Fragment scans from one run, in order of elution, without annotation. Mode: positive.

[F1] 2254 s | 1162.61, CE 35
1143.4724;1000
1140.8740;825
1122.0312;626
1134.6862;353
1146.1057;332
1128.7360;295
1149.4558;286
1136.0535;274
1125.1333;264
1131.4481;262

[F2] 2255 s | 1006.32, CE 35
992.0917;1000
989.9812;759
993.7162;631
988.6384;467
983.4148;449
991.1630;407
962.8260;372
942.3116;264
971.0601;213
943.9531;205

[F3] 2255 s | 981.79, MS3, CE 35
948.8450;1000
909.4015;724
352.0939;560
951.0122;523

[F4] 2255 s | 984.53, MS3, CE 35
794.4263;1000
573.2070;438

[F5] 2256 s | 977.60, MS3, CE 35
294.4285;1000
268.3141;261

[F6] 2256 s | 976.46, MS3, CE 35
959.1296;1000
876.4252;443
920.9320;233
738.3898;60

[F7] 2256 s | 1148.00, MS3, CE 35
1115.2372;1000
1123.5018;976
1130.9896;145
921.8719;66

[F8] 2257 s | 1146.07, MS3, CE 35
1085.5469;1000
1124.2700;660
1114.8359;609
715.5665;298
455.5463;62

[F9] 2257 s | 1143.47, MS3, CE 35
1125.8325;1000
645.2349;929
457.8073;187
1124.8151;133

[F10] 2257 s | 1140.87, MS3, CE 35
1105.6707;1000
1104.7866;671
471.8140;174
1115.2000;126

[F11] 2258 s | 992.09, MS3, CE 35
976.1473;1000
823.4967;92

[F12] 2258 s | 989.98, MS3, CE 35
711.7868;1000
297.9261;356

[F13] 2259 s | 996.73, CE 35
976.3595;1000
971.7870;843
980.3844;832
970.3805;617
978.0728;594
983.9147;564
960.5776;557
961.4562;552
981.2495;540
975.3655;451

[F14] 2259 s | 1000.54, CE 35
984.2168;1000
981.8715;772
988.5388;767
973.7202;557
990.4445;527
979.3311;502
959.3979;483
976.3660;479
970.0061;453
964.7827;449

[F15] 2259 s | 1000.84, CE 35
984.3242;1000
982.2979;766
976.7605;522
980.3379;487
965.8784;486
963.2844;480
977.8138;452
968.3933;361
986.6458;271
946.2778;247

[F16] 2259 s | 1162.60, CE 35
1143.9551;1000
1144.9573;872
1126.5735;851
1140.7416;785
1147.6433;781
1134.5460;702
1143.0303;628
1122.3309;620
1146.0178;607
1117.7111;484

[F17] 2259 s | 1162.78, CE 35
1143.8951;1000
1145.9020;807
1141.2097;678
1139.3068;549
1148.0753;495
1143.0479;480
1151.0498;479
1129.2549;448
1115.3557;425
1119.3042;380

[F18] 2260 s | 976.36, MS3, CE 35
950.2659;1000
327.0460;375
832.8716;284

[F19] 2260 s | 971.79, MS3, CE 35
953.9953;1000
715.0394;491

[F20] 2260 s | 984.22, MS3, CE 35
918.6798;1000
279.4271;252
632.0334;141

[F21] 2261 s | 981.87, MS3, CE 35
966.3201;1000
957.6880;810
445.7327;145
298.6267;94

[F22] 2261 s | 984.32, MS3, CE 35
967.8040;1000
881.1151;345
423.3220;76

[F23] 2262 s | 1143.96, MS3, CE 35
1121.0358;1000
1107.9951;851
1083.5795;598
1125.5923;499
1084.8638;462
1122.1042;446
816.6282;410
1129.6686;403
547.5219;246

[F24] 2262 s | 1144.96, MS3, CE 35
441.4199;1000
361.7516;772
730.4546;402
611.1903;249

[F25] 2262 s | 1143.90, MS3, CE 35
1129.7280;1000
1131.5764;764
1107.9995;503
1091.8247;338
705.8916;323
455.6996;185
592.7908;166
1064.0623;106
544.6154;93
1007.8724;86

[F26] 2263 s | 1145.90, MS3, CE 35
360.4012;1000
1107.7416;479
1105.5449;291

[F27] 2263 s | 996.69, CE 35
984.1487;1000
980.3129;922
943.5608;603
947.3740;505
949.5238;504
978.0131;493
957.9078;329
961.9916;327
985.4662;326
959.9548;304

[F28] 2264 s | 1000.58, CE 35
984.1786;1000
986.6912;713
982.2471;607
968.4581;501
976.0990;386
987.9575;320
947.3560;311
983.1377;283
973.6118;271
974.8669;271

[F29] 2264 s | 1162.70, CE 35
1143.5542;1000
1145.9126;457
1145.0392;360
1122.1097;305
1149.3750;300
1147.5630;295
1127.2528;249
1140.5227;214
1130.2976;207
1113.1204;192

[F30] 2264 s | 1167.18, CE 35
1148.2544;1000
1143.1658;603
1126.5515;536
1152.4294;486
1134.3218;408
1149.5481;385
1129.3494;361
1153.7358;358
1131.0031;350
1147.1517;254

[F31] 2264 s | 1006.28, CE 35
990.0282;1000
977.5273;548
987.0186;400
974.6179;287
988.3535;212
937.2473;205
992.2617;204
940.4243;191
969.7538;182
993.7120;173

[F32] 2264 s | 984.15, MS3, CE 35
716.4885;1000

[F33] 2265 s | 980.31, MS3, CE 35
822.1159;1000
846.3043;745
677.4125;617
958.5115;613

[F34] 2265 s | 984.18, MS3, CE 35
891.6123;1000
880.6417;475
408.0912;121
395.1514;119
675.4946;107
854.8427;106
752.3887;90

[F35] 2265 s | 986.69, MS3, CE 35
958.6399;1000
956.1633;398
963.7578;355

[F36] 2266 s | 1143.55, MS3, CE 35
1105.0337;1000
1123.5906;919
1109.6387;854
1107.6265;267

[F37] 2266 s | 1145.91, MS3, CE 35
1110.8007;1000
961.1132;92
575.5015;39

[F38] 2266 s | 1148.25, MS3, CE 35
850.6361;1000
876.7961;912
471.0768;619
644.2411;598
1081.9882;487

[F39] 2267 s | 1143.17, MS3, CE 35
1118.6431;1000
699.1777;170
1123.6173;130
801.4108;115

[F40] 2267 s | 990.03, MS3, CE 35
769.8994;1000
313.8256;841

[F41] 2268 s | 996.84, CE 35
980.4438;1000
982.7742;509
976.4664;487
974.2947;439
975.1818;414
981.5398;355
960.5514;313
971.1877;303
950.0247;302
947.6073;275

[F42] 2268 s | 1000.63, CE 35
984.3479;1000
987.2466;660
985.1431;427
989.2773;403
973.3959;402
975.1519;275
979.6633;256
983.0310;247
969.3309;204
981.9069;203

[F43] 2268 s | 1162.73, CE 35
1143.9750;1000
1147.7434;880
1141.0625;554
1143.0430;512
1121.9919;438
1140.3367;437
1114.7123;400
1124.7749;389
1138.4149;379
1139.1377;376

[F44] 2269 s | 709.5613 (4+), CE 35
898.1467;1000
883.5432;625
835.8651;590
684.2197;583
836.4879;571
797.6977;522
673.9424;390
691.1216;317
917.2338;224
1977.8000;223

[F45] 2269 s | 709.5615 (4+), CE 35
898.4316;1000
836.0325;724
883.3774;597
674.1013;485
836.7852;373
797.7230;361
897.7585;299
691.1354;286
684.1473;271
830.2937;183

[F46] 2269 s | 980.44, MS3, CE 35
683.7630;1000

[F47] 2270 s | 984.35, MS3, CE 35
968.7544;1000
969.9080;340
946.8438;154
948.3717;154
973.5632;150

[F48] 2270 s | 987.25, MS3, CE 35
972.1848;1000
777.0919;950
951.7072;777
949.9521;767
758.3109;238
951.0847;149

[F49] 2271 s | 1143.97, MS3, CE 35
1106.4481;1000
1122.2139;873
522.7228;533
1133.9421;158
1056.4818;128
980.6116;92

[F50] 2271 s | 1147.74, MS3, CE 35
1112.7128;1000
783.6594;147

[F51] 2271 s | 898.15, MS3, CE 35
886.5734;1000
797.4512;944
873.3326;793
798.0762;621
773.2885;541
858.1873;417
791.7413;277
877.4352;173
824.1840;166
883.5228;153

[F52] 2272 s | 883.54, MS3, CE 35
871.7816;1000
868.2638;612
865.9396;411
841.4669;357
845.3019;333
840.1105;314
835.2756;306
829.4919;284
803.4348;271
835.9635;268

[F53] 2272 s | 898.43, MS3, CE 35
797.5861;1000
798.2859;579
867.3265;575
872.9972;384
755.8393;292
886.3946;291
873.6794;242
862.4107;238
792.1991;197
835.9576;180

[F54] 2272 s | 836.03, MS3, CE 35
797.9736;1000
810.9268;695
805.0938;562
767.9819;255
755.9955;235
824.5691;227
772.5679;204
778.7697;160
802.0445;122
792.1468;106

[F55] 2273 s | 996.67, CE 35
980.2625;1000
962.0095;618
978.2428;544
980.8857;375
982.8010;363
984.3342;354
964.3475;336
970.1736;329
976.2168;327
981.8682;252

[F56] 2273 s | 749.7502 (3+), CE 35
679.2576;1000
1018.2935;475
910.7668;450
1015.9011;328
1960.4773;227
920.2805;226
720.3099;197
658.3986;151
649.5428;140
932.4632;104

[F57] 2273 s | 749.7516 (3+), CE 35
679.1416;1000
1018.1750;474
1015.6653;265
910.5203;217
726.8453;198
920.0908;197
926.0337;179
855.7009;143
720.1876;134
649.4798;103

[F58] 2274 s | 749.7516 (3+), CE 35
679.3737;1000
1018.3837;363
720.5023;211
1986.9237;178
1015.8704;163
658.5718;162
910.4669;156
911.1247;151
920.3821;145
649.5578;124

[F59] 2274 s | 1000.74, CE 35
982.2068;1000
984.4973;621
971.6324;451
983.3447;434
976.5844;386
979.7997;326
978.2107;289
965.3793;248
988.0531;231
953.9690;228

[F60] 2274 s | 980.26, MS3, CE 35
932.2177;1000
968.2515;277
969.2293;204
970.9992;133
424.8495;73

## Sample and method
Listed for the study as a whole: food metagenome, blank sample
Mass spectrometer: LTQ-FT (Thermo Fisher Scientific)
This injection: food: Bread; organism: food metagenome
Study: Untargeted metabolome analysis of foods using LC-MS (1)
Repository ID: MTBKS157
